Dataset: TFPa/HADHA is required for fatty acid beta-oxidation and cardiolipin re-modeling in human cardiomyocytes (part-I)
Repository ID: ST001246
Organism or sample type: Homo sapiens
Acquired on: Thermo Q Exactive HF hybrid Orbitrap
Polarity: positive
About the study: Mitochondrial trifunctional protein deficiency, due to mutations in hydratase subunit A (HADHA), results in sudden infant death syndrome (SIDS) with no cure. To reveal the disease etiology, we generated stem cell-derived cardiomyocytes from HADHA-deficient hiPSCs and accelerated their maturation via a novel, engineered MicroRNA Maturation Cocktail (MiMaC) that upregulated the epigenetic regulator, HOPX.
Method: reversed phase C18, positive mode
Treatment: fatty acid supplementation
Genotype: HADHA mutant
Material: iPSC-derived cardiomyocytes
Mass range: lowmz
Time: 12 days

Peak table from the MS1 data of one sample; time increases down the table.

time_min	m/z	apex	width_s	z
11.59	737.695	6.9e5	3	1
11.59	367.336	5.3e5	4	-
11.59	165.164	2.1e5	5	-
11.59	128.062	1.9e5	5	-
11.59	125.735	1.9e5	4	-
11.60	219.211	1.7e6	5	-
11.60	205.195	1.2e6	5	-
11.60	163.148	6.9e5	5	-
11.60	752.722	5.9e5	4	1
11.60	447.347	4.7e5	10	-
11.61	259.242	1.9e6	5	-
11.61	215.179	1.4e6	5	-
11.61	201.164	7.5e5	4	-
11.61	367.412	6.4e5	3	-
11.61	145.101	5.3e5	5	-
11.61	159.117	4.5e5	4	-
11.61	148.120	2.5e5	5	-
11.61	750.711	7.5e5	3	-
11.62	149.133	2.2e6	5	-
11.62	189.164	1.9e6	5	-
11.62	181.176	1.7e6	5	2
11.62	233.226	1.6e6	5	-
11.62	285.258	1.4e6	4	-
11.62	890.853	1.4e6	6	1
11.62	724.621	1.3e6	3	-
11.62	247.242	1.2e6	4	1
11.62	273.258	1.2e6	5	1
11.62	371.314	1.1e6	3	-
11.62	725.776	1.1e6	5	-
11.62	1079.024	9.8e5	5	-
11.62	271.242	7.2e5	3	-
11.62	794.775	7.0e5	7	-
11.62	746.631	5.7e5	3	-
11.62	709.678	4.4e5	5	-
11.62	809.795	4.1e5	5	-
11.62	220.214	3.9e5	4	-
11.62	207.211	3.7e5	5	-
11.62	249.258	2.6e5	5	-
11.62	350.254	2.2e5	13	-
11.63	287.273	1.7e6	5	-
